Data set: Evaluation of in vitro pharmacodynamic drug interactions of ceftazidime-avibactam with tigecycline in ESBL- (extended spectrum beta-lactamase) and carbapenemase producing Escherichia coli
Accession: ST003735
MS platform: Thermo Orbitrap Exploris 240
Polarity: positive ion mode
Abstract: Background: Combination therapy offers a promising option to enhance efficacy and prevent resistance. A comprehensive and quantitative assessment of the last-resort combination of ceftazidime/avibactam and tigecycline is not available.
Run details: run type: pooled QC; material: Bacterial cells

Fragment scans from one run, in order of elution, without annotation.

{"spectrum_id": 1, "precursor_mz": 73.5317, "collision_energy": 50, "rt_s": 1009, "peaks": {"57.034": 429, "56.057": 648, "56.049": 999, "55.322": 115, "52.136": 107, "42.589": 129, "41.990": 124}}

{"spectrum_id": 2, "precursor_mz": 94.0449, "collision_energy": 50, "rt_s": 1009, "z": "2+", "peaks": {"122.091": 67, "94.045": 94, "82.537": 349, "82.014": 99, "73.532": 174, "71.529": 67, "71.029": 999, "62.525": 68, "62.024": 736, "50.516": 127}}

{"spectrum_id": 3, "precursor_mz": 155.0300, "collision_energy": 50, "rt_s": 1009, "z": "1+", "peaks": {"86.096": 804, "86.009": 345, "84.081": 999, "79.909": 316}}

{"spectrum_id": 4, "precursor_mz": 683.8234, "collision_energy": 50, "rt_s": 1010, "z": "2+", "peaks": {"431.338": 156, "228.422": 999}}

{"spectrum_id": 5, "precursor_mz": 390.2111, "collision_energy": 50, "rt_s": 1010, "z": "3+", "peaks": {"807.179": 196, "228.439": 325, "228.408": 999, "129.103": 188}}

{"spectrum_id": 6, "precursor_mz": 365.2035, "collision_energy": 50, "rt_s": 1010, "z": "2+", "peaks": {"439.606": 111, "427.206": 138, "357.747": 123, "336.332": 121, "228.417": 999, "158.268": 125, "98.582": 105, "84.081": 121}}

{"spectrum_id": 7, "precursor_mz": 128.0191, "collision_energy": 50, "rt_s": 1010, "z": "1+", "peaks": {"100.076": 169, "82.065": 999, "65.991": 79, "55.054": 308}}

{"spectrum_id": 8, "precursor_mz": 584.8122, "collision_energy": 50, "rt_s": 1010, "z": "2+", "peaks": {"584.810": 110, "228.442": 91, "228.417": 999, "160.588": 52}}

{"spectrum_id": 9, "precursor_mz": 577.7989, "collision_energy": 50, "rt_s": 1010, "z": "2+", "peaks": {"349.110": 487, "228.425": 999, "168.334": 520, "127.088": 499, "121.518": 579}}

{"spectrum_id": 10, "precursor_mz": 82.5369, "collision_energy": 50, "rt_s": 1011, "peaks": {"72.930": 812, "53.008": 818, "43.995": 719, "42.034": 999}}

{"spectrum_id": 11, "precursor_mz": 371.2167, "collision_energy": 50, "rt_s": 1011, "peaks": {"316.064": 270, "152.055": 281, "110.071": 676, "84.081": 999, "57.070": 308}}

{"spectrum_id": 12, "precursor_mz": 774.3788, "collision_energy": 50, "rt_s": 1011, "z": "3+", "peaks": {"2104.613": 221, "1844.383": 259, "278.896": 185, "228.430": 999, "228.399": 456, "171.124": 202}}

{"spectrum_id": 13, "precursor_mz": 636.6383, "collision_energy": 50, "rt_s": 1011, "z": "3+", "peaks": {"1735.585": 139, "1551.515": 153, "335.357": 126, "228.418": 999, "220.862": 129}}

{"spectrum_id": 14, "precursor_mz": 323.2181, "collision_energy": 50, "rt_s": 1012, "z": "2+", "peaks": {"228.425": 999, "228.394": 117, "115.401": 94, "84.081": 673, "70.065": 110}}

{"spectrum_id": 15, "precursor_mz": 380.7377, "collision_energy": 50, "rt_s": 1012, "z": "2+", "peaks": {"454.221": 317, "355.886": 347, "228.406": 586, "129.102": 369, "101.441": 344, "84.081": 999}}

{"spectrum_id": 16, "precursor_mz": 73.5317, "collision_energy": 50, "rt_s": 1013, "peaks": {"57.033": 599, "56.057": 346, "56.049": 999, "43.566": 101}}

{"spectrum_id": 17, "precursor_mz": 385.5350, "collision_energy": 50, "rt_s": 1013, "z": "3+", "peaks": {"1065.078": 137, "910.141": 146, "809.575": 147, "516.344": 147, "365.355": 135, "241.075": 127, "228.417": 999, "194.256": 122, "127.086": 134}}

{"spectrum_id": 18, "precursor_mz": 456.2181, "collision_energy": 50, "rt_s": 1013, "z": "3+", "peaks": {"522.326": 548, "228.409": 999, "197.105": 522, "195.674": 521}}

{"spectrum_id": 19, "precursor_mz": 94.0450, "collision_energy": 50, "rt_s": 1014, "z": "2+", "peaks": {"169.664": 113, "166.218": 100, "138.109": 101, "115.556": 124, "82.537": 143, "79.280": 97, "73.532": 225, "71.029": 999, "65.210": 124, "62.024": 518}}

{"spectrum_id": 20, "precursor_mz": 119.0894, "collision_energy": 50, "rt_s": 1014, "peaks": {"103.054": 511, "77.405": 403, "73.084": 999}}

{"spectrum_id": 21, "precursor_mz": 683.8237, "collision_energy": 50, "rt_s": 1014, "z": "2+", "peaks": {"1023.559": 332, "1021.416": 352, "573.290": 360, "517.746": 512, "485.749": 695, "461.262": 351, "228.433": 999, "228.402": 771, "160.794": 347, "144.218": 338}}

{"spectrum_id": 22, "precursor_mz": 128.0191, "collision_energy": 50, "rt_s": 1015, "peaks": {"100.076": 194, "86.060": 110, "82.065": 999, "55.054": 396}}

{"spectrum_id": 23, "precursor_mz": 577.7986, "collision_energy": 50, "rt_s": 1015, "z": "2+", "peaks": {"722.438": 233, "444.286": 228, "412.795": 220, "300.228": 281, "228.433": 999, "228.401": 907, "203.502": 243, "176.508": 210, "129.102": 275, "127.087": 200}}

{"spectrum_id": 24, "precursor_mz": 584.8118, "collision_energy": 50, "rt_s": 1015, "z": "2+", "peaks": {"795.441": 288, "777.982": 297, "584.814": 539, "533.881": 307, "403.228": 289, "228.417": 999, "187.108": 574, "139.058": 299, "129.103": 283}}

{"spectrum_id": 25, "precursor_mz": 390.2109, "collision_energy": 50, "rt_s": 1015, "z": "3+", "peaks": {"336.822": 218, "320.011": 205, "228.436": 273, "228.406": 999}}

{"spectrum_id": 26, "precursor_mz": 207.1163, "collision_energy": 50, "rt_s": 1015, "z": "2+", "peaks": {"228.416": 999, "156.077": 258, "112.087": 192, "110.071": 682, "84.081": 162, "74.060": 296, "70.065": 324, "69.176": 131, "56.049": 237, "54.772": 121}}

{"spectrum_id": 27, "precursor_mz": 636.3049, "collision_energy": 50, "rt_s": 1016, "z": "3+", "peaks": {"1433.664": 101, "272.890": 86, "240.877": 93, "228.418": 999, "198.245": 75, "193.182": 96, "160.365": 95}}

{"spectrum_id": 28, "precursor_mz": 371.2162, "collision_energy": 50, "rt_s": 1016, "peaks": {"330.408": 260, "129.102": 427, "110.072": 848, "84.081": 999, "65.058": 277}}

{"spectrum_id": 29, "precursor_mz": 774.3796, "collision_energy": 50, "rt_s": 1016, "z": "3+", "peaks": {"581.095": 279, "229.267": 252, "228.434": 941, "228.402": 999}}

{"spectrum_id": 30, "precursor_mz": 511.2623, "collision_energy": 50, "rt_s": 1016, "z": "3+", "peaks": {"1446.995": 236, "1312.660": 263, "339.410": 236, "280.496": 206, "279.426": 225, "276.363": 185, "228.480": 309, "228.414": 999}}

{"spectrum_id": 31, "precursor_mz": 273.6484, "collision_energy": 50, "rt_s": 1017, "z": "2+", "peaks": {"538.573": 228, "228.418": 999, "146.158": 181, "126.652": 193, "110.071": 413, "94.974": 182, "94.497": 177, "70.065": 545}}

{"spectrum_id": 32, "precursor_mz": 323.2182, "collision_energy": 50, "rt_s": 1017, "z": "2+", "peaks": {"228.404": 438, "193.452": 131, "129.101": 133, "94.501": 168, "87.523": 157, "84.081": 999}}

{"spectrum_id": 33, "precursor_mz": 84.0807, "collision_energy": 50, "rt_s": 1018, "peaks": {"84.081": 999, "56.049": 247}}

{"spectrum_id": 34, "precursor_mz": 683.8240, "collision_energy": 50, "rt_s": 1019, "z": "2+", "peaks": {"1314.649": 260, "952.558": 252, "780.879": 246, "573.302": 314, "517.748": 303, "485.745": 383, "266.170": 241, "251.642": 244, "228.416": 999, "174.564": 267}}

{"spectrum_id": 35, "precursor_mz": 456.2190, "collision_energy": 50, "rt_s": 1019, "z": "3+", "peaks": {"322.641": 159, "228.418": 999}}

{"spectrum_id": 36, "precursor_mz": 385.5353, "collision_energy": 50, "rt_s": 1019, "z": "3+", "peaks": {"924.714": 172, "811.420": 166, "576.390": 165, "228.408": 999, "202.699": 172, "198.541": 181}}

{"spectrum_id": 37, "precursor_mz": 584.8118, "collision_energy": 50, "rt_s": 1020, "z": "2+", "peaks": {"584.810": 595, "443.807": 279, "347.006": 310, "337.722": 242, "228.429": 999, "228.398": 509, "187.108": 332, "178.390": 278, "152.086": 258}}

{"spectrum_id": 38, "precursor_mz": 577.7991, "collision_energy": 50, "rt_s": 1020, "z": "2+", "peaks": {"655.481": 132, "597.847": 120, "354.206": 125, "326.163": 150, "228.411": 999, "221.506": 130, "134.137": 108}}

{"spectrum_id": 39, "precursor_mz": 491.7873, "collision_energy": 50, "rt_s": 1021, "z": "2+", "peaks": {"407.333": 123, "397.253": 110, "228.412": 999, "110.071": 172}}

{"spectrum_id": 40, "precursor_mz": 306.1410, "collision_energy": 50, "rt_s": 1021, "peaks": {"280.162": 262, "235.140": 63, "180.062": 168, "178.059": 999, "169.095": 186, "169.079": 63, "152.067": 293, "123.041": 77, "91.054": 59, "53.961": 65}}

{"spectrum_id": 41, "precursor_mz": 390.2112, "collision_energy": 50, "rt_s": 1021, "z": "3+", "peaks": {"1001.804": 269, "532.932": 199, "307.302": 198, "228.432": 999, "228.400": 524}}

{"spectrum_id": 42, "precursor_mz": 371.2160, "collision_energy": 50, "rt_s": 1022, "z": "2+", "peaks": {"508.372": 196, "492.426": 182, "296.731": 190, "228.438": 370, "228.407": 999, "221.377": 186, "129.103": 226, "110.072": 521, "109.292": 231, "84.081": 569}}

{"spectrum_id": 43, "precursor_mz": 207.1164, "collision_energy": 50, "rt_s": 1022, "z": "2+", "peaks": {"228.431": 708, "228.408": 865, "140.403": 589, "110.071": 999, "92.529": 594, "83.243": 539}}

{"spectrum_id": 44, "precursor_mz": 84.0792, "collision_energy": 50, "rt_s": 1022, "peaks": {"84.081": 999, "56.634": 21, "56.049": 186, "47.503": 19}}

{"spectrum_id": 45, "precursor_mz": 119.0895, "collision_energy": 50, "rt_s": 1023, "peaks": {"76.929": 335, "73.084": 999, "61.393": 335}}

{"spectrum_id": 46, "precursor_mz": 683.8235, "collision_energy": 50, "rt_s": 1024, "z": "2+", "peaks": {"970.491": 548, "736.147": 349, "573.287": 480, "485.746": 999, "370.523": 355, "228.426": 990, "186.588": 343, "160.671": 385, "143.118": 535, "143.081": 323}}

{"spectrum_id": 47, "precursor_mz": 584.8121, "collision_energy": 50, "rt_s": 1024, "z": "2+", "peaks": {"584.811": 110, "278.843": 105, "266.159": 100, "264.691": 91, "258.372": 95, "228.428": 999, "228.396": 300, "149.458": 91, "129.102": 134}}

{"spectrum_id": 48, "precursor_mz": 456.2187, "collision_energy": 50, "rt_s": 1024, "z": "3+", "peaks": {"822.362": 258, "383.741": 278, "228.415": 999, "196.898": 229, "187.983": 266, "183.609": 251}}

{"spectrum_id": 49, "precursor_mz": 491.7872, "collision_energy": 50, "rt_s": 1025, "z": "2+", "peaks": {"498.623": 199, "411.767": 382, "355.220": 355, "228.434": 977, "228.401": 999, "197.130": 322, "180.366": 221, "147.988": 199, "113.408": 208, "110.071": 625}}

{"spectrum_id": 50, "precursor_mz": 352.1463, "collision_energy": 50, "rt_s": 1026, "peaks": {"228.418": 999, "226.349": 221, "172.171": 213, "171.102": 215, "106.204": 206, "70.065": 424, "53.087": 230, "52.133": 200}}

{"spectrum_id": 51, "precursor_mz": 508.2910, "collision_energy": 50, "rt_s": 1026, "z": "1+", "peaks": {"225.126": 999, "181.984": 337, "168.069": 451, "58.065": 846}}

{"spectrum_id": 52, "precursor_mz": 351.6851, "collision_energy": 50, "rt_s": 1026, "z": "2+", "peaks": {"558.385": 478, "533.274": 507, "437.260": 590, "228.428": 999, "228.401": 972, "198.854": 515, "111.635": 550, "81.139": 509}}

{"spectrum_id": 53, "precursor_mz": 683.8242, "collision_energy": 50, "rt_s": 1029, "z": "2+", "peaks": {"503.480": 82, "235.269": 69, "228.438": 308, "228.407": 999, "197.386": 74, "171.078": 78, "143.119": 104}}

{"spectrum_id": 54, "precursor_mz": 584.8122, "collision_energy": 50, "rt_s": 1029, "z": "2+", "peaks": {"718.132": 158, "520.067": 159, "512.606": 142, "456.695": 145, "402.125": 178, "308.812": 187, "228.427": 999, "139.842": 149, "129.103": 158}}

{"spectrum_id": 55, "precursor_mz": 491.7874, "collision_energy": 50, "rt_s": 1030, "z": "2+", "peaks": {"771.740": 147, "411.766": 282, "367.305": 140, "355.222": 269, "269.267": 129, "228.427": 999, "197.128": 184, "176.119": 182, "156.776": 139, "110.071": 538}}

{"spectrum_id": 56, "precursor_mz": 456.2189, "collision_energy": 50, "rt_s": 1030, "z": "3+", "peaks": {"704.250": 320, "663.841": 268, "228.411": 999}}

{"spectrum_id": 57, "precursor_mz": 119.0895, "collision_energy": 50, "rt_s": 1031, "peaks": {"83.089": 455, "73.084": 999, "53.890": 426, "44.279": 479}}

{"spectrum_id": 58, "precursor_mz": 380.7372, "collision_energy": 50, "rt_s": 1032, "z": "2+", "peaks": {"356.925": 208, "279.089": 221, "228.426": 999, "166.902": 276, "140.465": 206, "124.929": 199, "103.868": 203, "84.081": 879}}

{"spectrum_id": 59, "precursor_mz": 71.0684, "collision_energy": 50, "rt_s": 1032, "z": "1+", "peaks": {"71.068": 999, "46.839": 53}}

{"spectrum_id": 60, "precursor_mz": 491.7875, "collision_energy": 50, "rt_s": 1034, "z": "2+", "peaks": {"887.829": 141, "673.405": 118, "509.497": 110, "369.221": 126, "355.222": 153, "228.418": 999, "217.495": 95, "210.803": 92, "118.795": 110, "110.072": 405}}

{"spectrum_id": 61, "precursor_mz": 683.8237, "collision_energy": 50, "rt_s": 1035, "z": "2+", "peaks": {"601.563": 230, "364.956": 294, "334.805": 233, "228.433": 999, "228.401": 738}}

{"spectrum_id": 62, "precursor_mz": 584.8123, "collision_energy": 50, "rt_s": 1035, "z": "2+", "peaks": {"323.862": 188, "242.852": 248, "228.426": 999, "124.891": 186}}

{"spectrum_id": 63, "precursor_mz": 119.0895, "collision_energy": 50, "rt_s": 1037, "peaks": {"73.084": 999, "68.095": 350, "68.003": 409, "40.905": 373}}

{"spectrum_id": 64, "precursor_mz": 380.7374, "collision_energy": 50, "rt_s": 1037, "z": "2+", "peaks": {"608.334": 239, "508.232": 229, "419.977": 220, "355.803": 219, "228.424": 667, "145.686": 232, "130.086": 259, "129.101": 249, "110.325": 250, "84.081": 999}}

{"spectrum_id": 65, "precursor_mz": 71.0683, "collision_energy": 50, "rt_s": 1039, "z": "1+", "peaks": {"71.068": 999, "50.732": 51}}

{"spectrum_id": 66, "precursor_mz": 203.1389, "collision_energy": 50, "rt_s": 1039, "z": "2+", "peaks": {"323.280": 80, "228.428": 999, "228.396": 293, "112.112": 101, "104.257": 79, "88.523": 100, "86.097": 205, "84.081": 435, "70.065": 141, "58.065": 98}}

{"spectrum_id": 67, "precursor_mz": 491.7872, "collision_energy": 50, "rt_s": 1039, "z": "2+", "peaks": {"478.882": 284, "228.415": 999, "221.681": 245, "193.615": 299, "142.063": 230, "110.072": 336}}

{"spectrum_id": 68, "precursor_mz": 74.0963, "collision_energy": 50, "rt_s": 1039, "peaks": {"74.096": 703, "57.033": 517, "56.049": 999, "55.073": 53, "40.270": 63}}

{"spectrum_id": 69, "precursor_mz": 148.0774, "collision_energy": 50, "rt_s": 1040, "peaks": {"85.084": 999, "84.081": 294, "84.044": 736, "51.897": 271}}

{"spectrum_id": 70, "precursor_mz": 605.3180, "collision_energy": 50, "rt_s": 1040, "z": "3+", "peaks": {"1175.242": 281, "584.225": 253, "574.796": 235, "501.114": 246, "228.423": 999, "163.435": 244}}

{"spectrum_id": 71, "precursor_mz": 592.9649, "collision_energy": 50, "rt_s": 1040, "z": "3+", "peaks": {"330.257": 75, "274.793": 73, "228.432": 999, "228.399": 580, "175.692": 106}}

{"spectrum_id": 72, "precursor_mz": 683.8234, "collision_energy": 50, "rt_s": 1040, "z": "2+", "peaks": {"228.427": 999, "209.741": 264, "196.207": 205, "183.413": 218, "176.844": 177}}

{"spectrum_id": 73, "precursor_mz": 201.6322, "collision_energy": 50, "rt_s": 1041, "peaks": {"70.065": 999, "68.706": 174, "61.964": 195, "60.056": 268, "51.392": 189}}

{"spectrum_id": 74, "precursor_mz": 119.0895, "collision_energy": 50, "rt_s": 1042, "peaks": {"94.748": 539, "73.084": 999, "50.941": 444, "43.641": 480, "43.045": 464}}

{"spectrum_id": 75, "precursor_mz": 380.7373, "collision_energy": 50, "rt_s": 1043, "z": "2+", "peaks": {"251.789": 212, "228.407": 751, "143.079": 205, "129.739": 244, "129.102": 235, "84.081": 999}}

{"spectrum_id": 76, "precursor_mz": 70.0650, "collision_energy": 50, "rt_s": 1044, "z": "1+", "peaks": {"70.065": 999, "43.054": 13}}

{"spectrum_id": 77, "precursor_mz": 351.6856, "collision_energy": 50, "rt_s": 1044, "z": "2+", "peaks": {"343.175": 181, "288.299": 118, "228.417": 999, "112.708": 163, "86.060": 258, "84.355": 144}}

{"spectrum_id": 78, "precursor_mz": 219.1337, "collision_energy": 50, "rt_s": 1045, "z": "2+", "peaks": {"356.763": 97, "228.441": 278, "228.408": 968, "180.827": 96, "136.075": 125, "86.097": 218, "84.081": 999, "74.060": 383, "72.080": 107, "60.044": 140}}

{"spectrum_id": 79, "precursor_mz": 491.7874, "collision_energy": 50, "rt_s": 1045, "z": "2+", "peaks": {"353.398": 272, "315.678": 286, "278.102": 276, "228.436": 542, "228.405": 999, "120.712": 263, "118.921": 266}}

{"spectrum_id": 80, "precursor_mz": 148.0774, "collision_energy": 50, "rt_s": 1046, "peaks": {"85.084": 765, "84.044": 999, "68.493": 246, "58.554": 208, "57.034": 238}}

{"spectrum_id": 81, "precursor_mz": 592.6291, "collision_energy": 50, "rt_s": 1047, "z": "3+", "peaks": {"1484.370": 511, "739.660": 456, "662.776": 460, "389.509": 439, "348.994": 493, "323.443": 458, "234.686": 439, "228.428": 930, "228.398": 999, "159.197": 486}}

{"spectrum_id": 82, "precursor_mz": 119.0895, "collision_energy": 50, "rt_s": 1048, "peaks": {"97.791": 430, "73.966": 426, "73.084": 999}}

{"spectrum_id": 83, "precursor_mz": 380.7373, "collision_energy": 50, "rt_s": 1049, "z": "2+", "peaks": {"473.909": 308, "447.407": 253, "441.961": 262, "254.463": 263, "228.432": 526, "228.403": 604, "133.752": 241, "84.081": 999}}

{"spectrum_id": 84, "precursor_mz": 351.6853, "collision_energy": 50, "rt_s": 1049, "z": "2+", "peaks": {"310.440": 172, "296.198": 175, "228.417": 999, "149.004": 192, "148.989": 166, "108.600": 175, "86.060": 442}}

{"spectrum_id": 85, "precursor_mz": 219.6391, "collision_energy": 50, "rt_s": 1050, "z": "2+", "peaks": {"228.431": 178, "228.400": 85, "136.076": 137, "129.102": 68, "91.054": 51, "86.096": 85, "84.081": 999, "74.060": 119, "72.081": 52, "60.044": 92}}

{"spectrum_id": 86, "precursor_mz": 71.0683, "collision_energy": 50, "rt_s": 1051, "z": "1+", "peaks": {"71.068": 999}}

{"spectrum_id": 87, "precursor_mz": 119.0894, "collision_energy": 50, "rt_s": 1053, "peaks": {"103.637": 261, "103.054": 287, "95.585": 275, "73.084": 999, "59.906": 261}}

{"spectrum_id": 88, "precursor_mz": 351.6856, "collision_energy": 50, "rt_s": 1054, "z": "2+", "peaks": {"272.807": 203, "231.697": 222, "228.418": 999, "206.047": 204, "74.243": 231}}

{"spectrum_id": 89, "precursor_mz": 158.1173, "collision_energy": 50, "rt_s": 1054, "peaks": {"158.118": 390, "112.112": 999, "69.070": 149, "56.049": 199, "48.020": 130}}

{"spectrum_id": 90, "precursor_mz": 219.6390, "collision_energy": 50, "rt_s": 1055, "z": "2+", "peaks": {"228.429": 68, "173.129": 55, "136.076": 168, "91.055": 55, "86.096": 78, "84.081": 999, "74.060": 139, "72.081": 74, "56.050": 68, "55.688": 51}}

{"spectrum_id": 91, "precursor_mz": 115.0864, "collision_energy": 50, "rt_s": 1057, "peaks": {"115.087": 79, "70.065": 999}}

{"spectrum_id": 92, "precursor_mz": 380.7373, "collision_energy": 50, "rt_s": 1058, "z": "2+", "peaks": {"228.417": 999, "114.546": 203, "90.328": 226, "88.888": 196, "84.081": 459}}

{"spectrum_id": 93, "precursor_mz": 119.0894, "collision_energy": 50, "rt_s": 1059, "peaks": {"103.054": 653, "73.084": 999, "45.772": 475}}

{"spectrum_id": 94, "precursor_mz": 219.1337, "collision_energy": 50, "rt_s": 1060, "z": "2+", "peaks": {"295.868": 86, "285.321": 91, "234.811": 101, "228.428": 137, "228.405": 144, "136.076": 154, "86.097": 131, "84.081": 999, "74.060": 277, "60.044": 208}}

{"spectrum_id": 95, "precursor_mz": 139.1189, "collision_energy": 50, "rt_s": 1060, "peaks": {"100.244": 496, "92.110": 999, "84.518": 502, "77.864": 453, "65.464": 597, "62.428": 542}}

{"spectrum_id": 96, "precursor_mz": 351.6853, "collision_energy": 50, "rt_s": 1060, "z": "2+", "peaks": {"602.153": 259, "571.679": 287, "552.769": 336, "228.426": 999, "203.965": 287, "130.242": 290, "112.007": 368, "74.185": 280}}

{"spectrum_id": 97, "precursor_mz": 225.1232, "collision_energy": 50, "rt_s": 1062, "peaks": {"225.126": 513, "89.087": 440, "86.097": 845, "84.045": 999, "70.065": 771, "58.065": 858}}

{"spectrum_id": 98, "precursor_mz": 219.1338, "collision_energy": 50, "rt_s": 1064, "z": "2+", "peaks": {"228.431": 243, "228.406": 342, "173.128": 235, "87.674": 200, "86.096": 774, "84.081": 794, "74.060": 999, "72.918": 224, "72.081": 350, "60.044": 959}}

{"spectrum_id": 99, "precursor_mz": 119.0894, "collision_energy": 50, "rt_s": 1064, "peaks": {"114.310": 391, "81.260": 485, "73.084": 999, "68.258": 398, "60.302": 412, "56.050": 405, "46.890": 453, "41.146": 378, "40.817": 361}}

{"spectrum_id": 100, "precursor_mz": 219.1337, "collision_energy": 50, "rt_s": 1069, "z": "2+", "peaks": {"228.421": 807, "169.370": 270, "132.102": 361, "103.548": 313, "86.097": 907, "84.081": 365, "74.060": 999, "72.081": 370, "60.045": 860, "56.050": 433}}
